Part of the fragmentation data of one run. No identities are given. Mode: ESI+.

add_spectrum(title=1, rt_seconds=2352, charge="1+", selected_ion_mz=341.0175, mass=[325.005, 325.980, 323.175, 266.233, 281.200, 322.290, 296.198, 285.258, 324.092, 239.182, 299.241, 95.078, 121.131, 267.178, 295.211, 111.104, 305.260, 300.173, 253.197, 265.155, 122.155, 110.150, 137.132, 306.203, 134.998, 224.248, 283.122, 97.041, 209.111, 195.108, 182.030, 279.223, 112.069, 109.052, 193.133, 191.086], intensity=[100, 97, 96, 94, 56, 44, 30, 24, 22, 22, 22, 21, 20, 19, 18, 17, 15, 14, 14, 14, 14, 13, 13, 12, 11, 11, 11, 10, 10, 9, 9, 9, 8, 8, 8, 8])

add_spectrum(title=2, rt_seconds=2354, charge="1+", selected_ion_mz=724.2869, mass=[706.563, 364.297, 679.665, 539.438, 665.591, 664.615, 361.306, 583.654, 626.554, 707.361, 184.040, 365.280, 705.794, 360.306, 681.598, 661.708, 625.805, 329.174, 625.138, 660.661, 643.726, 593.165, 716.038, 645.596, 594.452, 284.759, 541.660, 561.655, 366.254, 412.454, 416.834, 335.240, 689.845, 589.543, 359.364, 339.399], intensity=[100, 86, 62, 45, 39, 33, 27, 27, 24, 24, 24, 22, 22, 21, 19, 18, 17, 16, 16, 14, 14, 14, 13, 13, 12, 12, 12, 12, 11, 10, 10, 9, 9, 9, 9, 8])

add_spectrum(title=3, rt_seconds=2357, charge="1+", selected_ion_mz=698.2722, mass=[680.625, 600.532, 364.292, 639.461, 335.311, 295.114, 611.116, 635.602, 617.509, 347.299, 574.576, 577.449, 533.327, 653.499, 369.242, 578.342, 489.374, 355.176, 679.595, 622.446, 342.279, 681.614, 380.297, 425.276, 509.401, 535.666, 411.339, 280.835, 513.485, 162.878, 640.589, 366.286, 443.130, 553.437, 559.412, 510.702], intensity=[100, 75, 58, 58, 52, 50, 48, 42, 40, 37, 32, 32, 29, 28, 27, 25, 24, 23, 22, 21, 21, 20, 19, 18, 16, 16, 16, 15, 14, 14, 14, 14, 13, 13, 13, 13])

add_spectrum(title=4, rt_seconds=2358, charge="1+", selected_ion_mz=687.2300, mass=[432.166, 431.199, 430.064, 669.598, 356.049, 429.185, 629.076, 651.322, 624.523, 582.180, 589.625, 357.103, 557.210, 610.291, 627.561, 349.434, 358.132, 427.325, 343.044, 342.223, 642.517, 341.212, 613.538, 380.325, 372.179, 221.079, 459.310, 599.525, 549.548, 400.379, 193.144, 523.505, 623.699, 450.396, 486.144, 355.166], intensity=[100, 85, 55, 34, 29, 24, 19, 19, 18, 17, 15, 15, 14, 14, 14, 12, 12, 12, 11, 10, 10, 10, 10, 9, 9, 9, 8, 8, 8, 8, 8, 8, 8, 7, 7, 7])

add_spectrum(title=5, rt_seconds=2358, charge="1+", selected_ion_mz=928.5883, mass=[286.990, 287.993, 305.002, 268.979, 510.209, 766.456, 437.207, 509.206, 373.208, 671.256], intensity=[100, 16, 4, 2, 2, 2, 2, 1, 1, 1])

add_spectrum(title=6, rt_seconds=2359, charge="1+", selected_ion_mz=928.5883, mass=[623.524, 286.908, 883.617, 287.860, 910.674, 664.601, 313.258, 624.385, 841.505], intensity=[100, 21, 4, 3, 3, 3, 2, 2, 1])

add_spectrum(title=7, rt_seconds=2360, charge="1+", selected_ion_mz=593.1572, mass=[355.071, 575.499, 574.619, 535.387, 399.298, 371.191, 533.493, 584.568, 577.211, 194.986, 548.544, 547.471, 519.399, 459.052, 486.719, 531.475, 489.201, 481.345, 281.284, 326.219, 557.749, 401.198, 356.023, 311.219, 506.257, 463.299, 499.323, 478.916, 477.475, 461.241, 313.348, 237.102, 493.221, 540.296, 530.395, 123.021], intensity=[100, 74, 44, 31, 28, 27, 22, 20, 19, 18, 17, 15, 14, 13, 11, 11, 10, 9, 9, 9, 9, 9, 8, 8, 8, 8, 8, 7, 7, 7, 7, 7, 6, 6, 6, 6])

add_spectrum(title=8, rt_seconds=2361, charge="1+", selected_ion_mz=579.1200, mass=[561.354, 563.080, 357.075, 560.542, 490.906, 355.145, 221.057, 223.006, 543.437, 283.019, 533.414, 417.085, 562.273, 519.464, 356.178, 534.656, 475.245, 489.148, 521.127, 199.141, 415.088, 281.033, 313.274, 282.069, 416.198, 516.610, 221.998, 505.548, 518.696, 481.403, 266.306, 521.886, 461.053, 389.151, 387.376, 523.364], intensity=[100, 89, 59, 55, 34, 29, 29, 28, 27, 27, 25, 25, 24, 23, 22, 21, 20, 19, 18, 17, 17, 16, 16, 14, 13, 12, 11, 10, 10, 10, 10, 10, 10, 10, 9, 9])

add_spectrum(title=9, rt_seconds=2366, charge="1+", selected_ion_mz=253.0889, mass=[235.124, 210.952, 194.950, 217.116, 192.961, 207.220, 197.120, 179.108, 210.159, 165.139, 225.132, 121.064, 177.117, 191.165, 236.124, 189.133, 168.936, 125.004, 209.120, 139.082, 123.057, 175.065, 95.102, 111.138, 151.109, 249.008, 132.933, 180.145, 168.178, 141.074, 196.150, 135.082, 159.139, 167.159, 221.072], intensity=[100, 79, 61, 17, 16, 14, 9, 6, 5, 4, 4, 4, 4, 3, 3, 3, 3, 3, 3, 2, 2, 2, 2, 2, 2, 2, 2, 2, 2, 2, 2, 2, 1, 1, 1])

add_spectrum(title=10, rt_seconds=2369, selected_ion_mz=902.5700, mass=[817.587, 815.627, 884.709, 603.662, 717.657, 816.554, 885.584, 740.740, 804.456, 798.744, 469.308, 872.719, 400.159, 860.243, 658.219, 802.482, 818.771, 772.506, 765.054, 581.790, 614.573, 770.877, 758.862, 616.303, 781.402, 813.681, 840.545, 842.688, 239.172, 286.941, 617.691, 808.689, 495.446, 886.238, 597.667, 550.642], intensity=[100, 34, 29, 17, 8, 8, 6, 6, 6, 5, 5, 5, 4, 4, 4, 4, 4, 4, 4, 4, 4, 4, 4, 4, 3, 3, 3, 3, 3, 3, 3, 3, 3, 3, 3, 3])

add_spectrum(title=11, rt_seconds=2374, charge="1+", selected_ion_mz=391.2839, mass=[279.136, 149.001, 113.066, 261.047, 167.003, 373.315, 251.185, 346.347, 328.268, 289.341, 280.016], intensity=[100, 95, 36, 25, 23, 6, 1, 1, 1, 1, 1])

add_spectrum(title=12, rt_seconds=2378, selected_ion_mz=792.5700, mass=[607.617, 711.540, 337.281, 729.385, 606.613, 775.498, 774.554, 313.368, 605.608, 481.306, 437.218, 438.280, 747.594, 651.595, 621.525, 575.636, 433.381, 461.366, 462.237, 463.331, 608.829, 184.015, 620.563, 339.292, 712.283, 415.293, 311.266, 734.121, 338.131, 493.486, 464.346, 760.662, 716.807, 385.310, 408.330, 732.593], intensity=[100, 94, 65, 27, 21, 18, 13, 12, 11, 10, 9, 9, 8, 7, 7, 6, 6, 5, 5, 4, 3, 3, 2, 2, 2, 2, 2, 2, 2, 2, 2, 1, 1, 1, 1, 1])

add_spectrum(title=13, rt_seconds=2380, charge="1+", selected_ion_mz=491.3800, mass=[446.386, 473.314, 445.380, 403.139, 474.441, 428.378, 431.382, 433.413, 402.161, 371.282, 307.237, 447.407, 449.189, 308.218, 401.160, 404.216, 455.425, 419.377, 392.427, 430.321, 193.114], intensity=[100, 17, 12, 6, 4, 4, 2, 2, 2, 2, 2, 2, 1, 1, 1, 1, 1, 1, 1, 1, 1])

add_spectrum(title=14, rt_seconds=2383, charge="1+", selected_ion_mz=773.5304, mass=[339.259, 755.635, 337.332, 184.067, 601.592, 737.633, 390.307, 675.596, 632.435, 728.532, 448.383, 710.746, 715.627, 517.246, 391.260, 384.205, 714.560, 685.471, 697.645, 511.461, 681.630, 663.789, 619.688, 263.293, 650.558, 265.222, 555.546, 569.402, 661.478, 669.604, 711.798, 743.742, 713.782, 616.839, 519.451, 588.346], intensity=[100, 74, 70, 38, 37, 24, 16, 11, 10, 9, 8, 8, 7, 7, 6, 6, 6, 5, 5, 5, 5, 5, 5, 4, 4, 4, 4, 4, 4, 4, 4, 4, 4, 4, 3, 3])

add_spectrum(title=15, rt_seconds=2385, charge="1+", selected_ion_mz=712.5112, mass=[576.535, 694.562, 361.298, 450.319, 376.287, 394.254, 211.069, 456.323, 319.272, 154.934, 302.334, 264.212, 320.338, 455.325, 575.559, 667.429, 375.298, 393.401, 449.355, 654.456, 614.559, 301.299, 245.168, 474.887, 649.490, 631.780, 602.487, 431.256, 400.195, 571.537, 696.032, 475.928, 284.297, 659.743, 389.177, 492.287], intensity=[100, 57, 48, 47, 40, 32, 30, 29, 29, 28, 27, 26, 25, 24, 23, 23, 22, 22, 21, 20, 20, 19, 17, 17, 16, 14, 14, 13, 13, 12, 11, 10, 10, 10, 10, 10])

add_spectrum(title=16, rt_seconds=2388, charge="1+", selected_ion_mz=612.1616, mass=[357.067, 355.070, 356.071, 221.084, 285.009, 149.045, 299.062, 281.051, 287.007, 329.210, 301.060, 402.981, 239.095, 417.033, 223.078, 286.011, 151.042, 283.049, 420.995, 401.984, 222.085, 346.969, 241.090, 282.052, 311.200, 330.213, 137.098, 310.965, 192.128, 240.087, 415.960, 352.951, 126.976, 382.144, 255.939], intensity=[100, 55, 37, 33, 25, 21, 18, 17, 17, 14, 13, 13, 12, 12, 11, 9, 8, 8, 8, 8, 7, 7, 6, 5, 5, 4, 4, 4, 4, 4, 4, 3, 3, 3, 3])

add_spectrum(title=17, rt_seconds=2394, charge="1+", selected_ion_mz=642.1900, mass=[593.112, 371.012, 355.009, 445.069, 596.944, 298.978, 297.041, 357.011, 280.963, 222.958, 607.290, 283.003, 298.038, 281.985, 375.112, 624.487, 355.806, 577.020, 373.150, 561.472, 582.468, 371.967, 597.832, 299.982, 625.609, 579.189, 623.386, 606.600, 429.081, 456.227, 446.054, 581.720, 207.078, 563.634, 335.374, 409.343], intensity=[100, 56, 38, 29, 26, 25, 21, 14, 14, 13, 13, 12, 9, 8, 5, 5, 5, 4, 4, 3, 3, 3, 3, 3, 3, 3, 2, 2, 2, 2, 2, 2, 1, 1, 1, 1])

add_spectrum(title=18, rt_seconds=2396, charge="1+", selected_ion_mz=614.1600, mass=[597.003, 299.074, 297.079, 281.059, 283.049, 357.081, 298.084, 595.389, 375.167, 282.114, 359.138, 355.173, 356.098, 373.124, 301.209, 523.443, 597.632, 533.493, 374.210, 579.387, 594.223, 569.361, 371.231, 415.331, 517.497, 532.859, 358.180, 167.045, 537.352, 553.930, 433.429, 511.302, 598.835, 551.465, 372.375, 395.330], intensity=[100, 20, 18, 16, 15, 12, 11, 9, 7, 7, 6, 6, 4, 4, 4, 4, 4, 4, 3, 3, 2, 2, 2, 2, 2, 2, 2, 2, 2, 2, 2, 1, 1, 1, 1, 1])

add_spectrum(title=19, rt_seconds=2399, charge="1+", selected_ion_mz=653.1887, mass=[635.386, 447.281, 589.485, 597.258, 636.602, 595.473, 577.393, 468.371, 590.600, 593.383, 608.632, 605.240, 637.295, 617.178, 415.044, 535.497, 342.349, 367.272, 353.238, 255.213, 195.046, 607.687, 532.639, 564.657, 187.133, 531.411, 507.433, 213.207, 329.328, 448.276, 429.326, 533.433, 341.381, 559.380, 437.349, 553.480], intensity=[100, 47, 40, 34, 34, 27, 26, 22, 21, 20, 19, 19, 19, 19, 18, 17, 17, 16, 15, 13, 12, 11, 10, 10, 9, 9, 9, 9, 9, 8, 7, 7, 7, 7, 7, 7])

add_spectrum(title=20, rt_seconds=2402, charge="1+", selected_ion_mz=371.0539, mass=[328.973, 355.033, 259.119, 194.930, 352.969, 294.911, 310.983, 241.058, 146.975, 129.002, 326.177, 313.076, 269.019, 237.101, 325.074, 328.212, 253.014, 160.950, 354.116, 329.890, 203.090, 355.759, 309.292, 287.018, 111.053, 312.154, 116.902], intensity=[100, 63, 31, 25, 23, 12, 9, 9, 7, 7, 4, 3, 2, 2, 2, 2, 2, 2, 2, 2, 2, 2, 1, 1, 1, 1, 1])

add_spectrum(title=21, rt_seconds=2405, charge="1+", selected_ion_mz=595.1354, mass=[576.484, 577.476, 184.045, 549.536, 578.309, 550.464, 537.350, 355.045, 532.375, 531.453, 501.319, 497.271, 281.253, 355.986, 534.811, 519.563, 491.357, 473.675, 452.422, 541.402, 551.483, 503.678, 565.333, 339.347, 423.163, 579.227, 456.452, 401.217, 415.321, 535.423, 496.343, 533.612, 405.365, 561.483, 448.416, 185.086], intensity=[100, 78, 34, 14, 11, 11, 9, 7, 6, 5, 5, 4, 4, 3, 3, 3, 3, 2, 2, 2, 2, 2, 2, 2, 2, 2, 2, 2, 2, 2, 2, 2, 2, 2, 2, 2])

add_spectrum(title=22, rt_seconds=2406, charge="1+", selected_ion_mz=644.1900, mass=[595.102, 599.243, 357.096, 373.128, 283.203, 299.069, 626.550, 447.126, 371.111, 356.106, 581.257, 609.410, 300.077, 598.370, 545.548, 355.099, 627.626, 372.308, 301.117, 298.091, 297.172, 284.264, 282.185, 281.028, 223.129, 446.258, 608.708, 358.132, 375.109, 625.590, 527.379, 285.096, 207.068, 224.979, 583.305, 431.482], intensity=[100, 36, 34, 33, 28, 28, 25, 24, 21, 21, 20, 20, 20, 18, 13, 12, 11, 10, 9, 9, 9, 8, 7, 7, 7, 7, 7, 7, 7, 6, 5, 5, 5, 4, 4, 4])

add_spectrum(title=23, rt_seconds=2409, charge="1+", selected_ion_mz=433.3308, mass=[275.075, 289.120, 141.075, 127.045, 85.114, 148.962, 293.107, 307.156, 99.074, 322.894, 320.955, 415.340, 167.028, 275.968], intensity=[100, 100, 51, 45, 24, 15, 15, 14, 11, 5, 5, 2, 1, 1])

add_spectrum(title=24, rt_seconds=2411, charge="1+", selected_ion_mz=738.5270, mass=[597.645, 720.660, 675.669, 693.557, 657.604, 602.608, 553.478, 639.478, 703.638, 603.562, 476.266, 662.734, 360.345, 622.988, 303.199, 439.118, 721.611, 640.625, 154.984, 620.847, 375.367, 637.462, 475.405, 638.794, 185.049, 283.333, 265.998, 678.489, 551.396, 456.439, 248.261, 682.666, 584.561, 414.465, 566.588, 543.526], intensity=[100, 64, 38, 35, 33, 31, 27, 22, 17, 16, 15, 14, 13, 13, 12, 12, 11, 11, 11, 10, 10, 10, 10, 10, 9, 9, 9, 8, 8, 8, 8, 8, 7, 7, 7, 7])

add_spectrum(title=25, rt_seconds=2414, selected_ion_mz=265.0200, mass=[247.167, 248.100, 123.032, 207.178, 205.122, 222.958, 167.084, 209.092, 95.107, 151.019, 130.990, 237.186, 187.147, 137.037, 149.042, 219.125, 135.159, 229.160, 177.124, 181.212, 193.073, 165.060, 141.002, 109.150, 211.029, 201.235, 195.136, 163.146, 221.042, 132.963, 173.211, 113.015, 203.068, 175.074, 222.065, 171.946], intensity=[100, 12, 11, 11, 10, 9, 9, 8, 6, 6, 6, 6, 6, 6, 6, 5, 5, 5, 5, 5, 5, 5, 4, 4, 4, 4, 3, 3, 3, 3, 2, 2, 2, 2, 2, 2])

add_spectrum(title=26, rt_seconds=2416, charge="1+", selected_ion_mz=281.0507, mass=[263.210, 221.215, 245.299, 235.287, 223.154, 225.171, 217.077, 193.131, 207.140, 264.243, 113.113, 239.167, 249.164, 123.038, 165.192, 149.133, 167.155, 104.985, 183.207, 206.133, 238.092, 265.136, 153.113, 224.006, 111.027, 99.091, 203.065, 219.211, 151.053, 251.273, 137.117], intensity=[100, 34, 13, 11, 8, 7, 7, 6, 5, 5, 5, 4, 4, 3, 3, 3, 2, 2, 2, 2, 2, 2, 2, 2, 2, 2, 2, 2, 2, 2, 1])

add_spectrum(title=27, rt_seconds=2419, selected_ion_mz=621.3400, mass=[621.348, 415.180, 225.067, 239.083, 229.099, 337.193, 281.130, 161.096, 433.154, 173.036, 565.286, 285.162, 295.146, 351.208, 149.036, 509.184, 275.060, 233.109, 293.069, 271.206, 207.057, 223.052, 453.121, 251.120, 279.115, 313.113, 131.026, 199.148], intensity=[100, 35, 20, 18, 15, 10, 5, 4, 3, 2, 2, 2, 2, 2, 2, 1, 1, 1, 1, 1, 1, 1, 1, 1, 1, 1, 1, 1])

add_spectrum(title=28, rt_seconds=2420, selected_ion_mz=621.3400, mass=[415.206, 565.288, 224.998, 239.044, 337.165, 229.039, 416.187, 161.033, 509.176, 351.228, 433.087, 281.163, 603.478, 172.960, 295.114, 285.128, 335.245, 602.504, 566.292, 271.161, 275.062, 207.043, 279.137, 359.110, 241.232, 313.142, 189.008], intensity=[100, 31, 17, 17, 15, 10, 6, 5, 5, 5, 4, 4, 3, 3, 3, 3, 2, 2, 2, 2, 2, 1, 1, 1, 1, 1, 1])

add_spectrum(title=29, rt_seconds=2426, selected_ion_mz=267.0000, mass=[249.150, 211.161, 231.208, 169.123, 221.142, 239.181, 123.141, 225.168, 155.005, 207.182, 203.236, 209.211, 153.095, 250.056, 191.158, 189.109, 231.884, 193.016, 179.131, 149.169, 151.149, 197.118, 226.230, 195.107, 165.206, 161.140, 121.140, 188.044, 185.170, 164.180, 163.046, 223.094, 113.050, 222.048, 205.095, 211.841], intensity=[100, 24, 20, 19, 11, 11, 10, 7, 7, 7, 6, 6, 6, 5, 5, 4, 4, 4, 3, 3, 3, 3, 3, 3, 3, 3, 3, 2, 2, 2, 2, 2, 2, 2, 2, 1])

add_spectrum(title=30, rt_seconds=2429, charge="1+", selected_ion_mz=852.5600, mass=[834.592, 667.645, 765.505, 794.651, 523.319, 386.235, 835.651, 341.394, 771.477, 385.292, 767.575, 698.227, 645.700, 789.586, 792.632, 313.366, 329.179, 808.632, 524.358, 749.441, 540.232, 617.469, 624.710, 388.126, 751.168, 816.537, 653.665, 703.381, 680.710, 570.229, 778.620, 561.522, 463.524, 711.684, 197.000, 608.373], intensity=[100, 95, 60, 35, 25, 24, 24, 22, 20, 19, 17, 16, 15, 14, 14, 14, 12, 12, 12, 12, 12, 11, 11, 10, 10, 10, 9, 9, 9, 8, 8, 8, 8, 8, 8, 8])

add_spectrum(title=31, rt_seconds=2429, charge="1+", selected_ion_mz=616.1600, mass=[598.601, 599.259, 299.054, 301.065, 283.052, 571.356, 359.067, 597.466, 357.093, 300.006, 284.955, 553.409, 374.973, 298.172, 280.979, 581.479, 358.167, 282.039, 557.455, 486.398, 606.950, 535.456, 373.118, 511.419, 377.191, 596.607, 517.507, 287.251, 297.037, 558.503, 433.481, 279.151, 467.538, 376.217, 542.494, 355.308], intensity=[100, 94, 24, 24, 18, 17, 14, 13, 12, 11, 11, 11, 11, 9, 9, 9, 9, 8, 7, 7, 7, 7, 6, 6, 5, 5, 5, 5, 4, 4, 4, 4, 4, 3, 3, 3])

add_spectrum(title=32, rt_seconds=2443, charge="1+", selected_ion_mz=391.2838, mass=[279.115, 148.923, 113.035, 261.018, 166.948, 71.084, 373.228, 346.206, 328.231, 233.102, 279.847, 288.867], intensity=[100, 88, 36, 27, 22, 14, 7, 2, 2, 1, 1, 1])

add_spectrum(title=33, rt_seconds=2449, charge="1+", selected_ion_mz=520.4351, mass=[475.316, 503.329, 502.364, 457.257, 504.156, 390.244, 169.091, 460.346, 419.235, 447.391, 281.088, 430.261, 183.969, 123.105, 485.347, 155.094, 356.113, 433.272, 446.378, 459.393, 264.312, 139.055, 405.185, 474.234, 276.267, 137.074, 253.315, 462.265, 439.306, 463.427, 269.013, 501.550, 479.571, 423.215, 505.183, 332.367], intensity=[100, 76, 70, 36, 32, 21, 16, 14, 13, 13, 8, 8, 7, 7, 7, 7, 7, 6, 6, 6, 5, 5, 5, 5, 5, 5, 5, 5, 5, 5, 5, 5, 4, 4, 4, 4])

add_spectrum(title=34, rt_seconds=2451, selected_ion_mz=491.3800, mass=[446.357, 473.410, 445.518, 403.090, 474.363, 428.450, 433.347, 435.269, 444.513, 123.052, 447.184, 431.694, 397.377, 333.221, 361.254, 455.320], intensity=[100, 19, 11, 5, 3, 2, 2, 2, 2, 2, 2, 1, 1, 1, 1, 1])

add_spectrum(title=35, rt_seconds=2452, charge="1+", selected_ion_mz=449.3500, mass=[309.175, 308.174, 141.080, 142.073, 291.123, 313.250, 290.156, 431.391, 85.088, 289.124, 307.204, 99.097, 404.290, 143.072, 100.113, 393.150, 433.143, 148.972, 389.307, 169.041, 154.998, 149.994, 167.045, 432.375, 168.059, 211.070, 407.305, 151.136, 98.128, 139.936, 419.285, 314.243, 344.154, 337.147, 309.970, 439.987], intensity=[100, 78, 77, 66, 66, 59, 54, 39, 37, 29, 28, 19, 16, 16, 12, 11, 10, 7, 7, 6, 5, 5, 5, 4, 4, 4, 3, 2, 2, 2, 2, 2, 2, 2, 2, 2])

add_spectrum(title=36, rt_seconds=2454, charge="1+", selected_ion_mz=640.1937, mass=[281.034, 297.070, 594.997, 355.064, 298.948, 373.150, 621.975, 371.117, 577.562, 576.621, 579.521, 622.800, 455.559, 559.775, 566.512, 623.482, 595.695, 353.357, 559.143, 491.437, 582.255, 281.986, 526.290, 489.928, 578.409, 480.439, 580.473, 385.306, 517.546, 585.315, 216.997, 376.014, 505.333, 341.190, 356.100, 584.499], intensity=[100, 89, 86, 48, 37, 31, 17, 15, 12, 10, 7, 7, 6, 6, 6, 5, 5, 4, 4, 4, 4, 4, 3, 3, 3, 3, 3, 2, 2, 2, 2, 2, 2, 2, 2, 2])

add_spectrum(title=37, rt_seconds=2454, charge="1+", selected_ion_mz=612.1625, mass=[355.069, 299.061, 281.051, 223.063, 225.042, 357.069, 285.008, 297.083, 356.070, 221.083, 149.044, 287.006, 407.179, 417.039, 245.251, 536.330, 409.680, 112.879, 501.566, 257.038, 282.064, 387.050, 465.076, 102.874, 240.113, 111.032, 110.089], intensity=[100, 84, 67, 48, 14, 13, 12, 11, 5, 4, 3, 3, 2, 2, 2, 2, 2, 2, 2, 2, 2, 2, 2, 2, 2, 2, 2])

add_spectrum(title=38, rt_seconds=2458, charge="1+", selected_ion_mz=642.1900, mass=[593.284, 371.066, 597.239, 355.092, 281.051, 194.935, 624.225, 445.162, 299.043, 297.056, 282.958, 298.168, 301.141, 195.949, 592.665, 357.163, 282.107, 375.114, 372.961, 578.901, 625.535, 624.928, 265.077, 590.783, 581.497, 356.283, 457.692, 543.336, 372.233, 607.464, 596.406, 361.193, 150.977, 582.541, 417.269, 538.688], intensity=[100, 89, 76, 72, 61, 57, 52, 46, 42, 38, 35, 32, 32, 26, 26, 21, 21, 20, 19, 18, 15, 14, 12, 11, 11, 11, 10, 10, 10, 9, 9, 9, 9, 9, 9, 8])

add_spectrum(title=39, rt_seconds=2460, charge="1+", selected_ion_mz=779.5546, mass=[184.073, 339.289, 155.010, 269.226, 287.240, 549.481, 185.077, 361.274, 313.274, 95.085, 435.411, 742.184, 762.507, 650.693, 573.942, 536.684, 134.029, 145.002, 153.194, 547.109, 149.078], intensity=[100, 50, 17, 15, 13, 11, 10, 10, 9, 9, 8, 8, 8, 7, 7, 7, 7, 7, 6, 6, 5])

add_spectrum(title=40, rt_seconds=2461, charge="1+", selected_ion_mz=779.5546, mass=[761.497, 339.340, 625.531, 549.508, 361.309, 231.028, 525.281, 705.233, 183.981, 716.583, 594.655, 269.159, 387.271, 762.396, 734.680, 692.537, 593.232, 287.290, 386.320, 721.569, 607.491, 733.861, 626.393, 743.671, 687.641, 703.648, 639.470, 679.892, 589.548, 619.438, 313.143, 451.221, 483.295, 610.377, 653.306, 475.430], intensity=[100, 20, 20, 16, 13, 12, 12, 10, 10, 9, 8, 8, 6, 5, 5, 5, 5, 5, 5, 5, 5, 5, 4, 4, 4, 4, 4, 4, 4, 3, 3, 3, 3, 3, 3, 3])

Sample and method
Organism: Mus musculus
Mass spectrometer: LTQ Orbitrap Velos
Preparation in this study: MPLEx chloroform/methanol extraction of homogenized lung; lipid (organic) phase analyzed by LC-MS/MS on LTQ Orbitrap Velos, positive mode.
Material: lung
Time: 7 days
Method: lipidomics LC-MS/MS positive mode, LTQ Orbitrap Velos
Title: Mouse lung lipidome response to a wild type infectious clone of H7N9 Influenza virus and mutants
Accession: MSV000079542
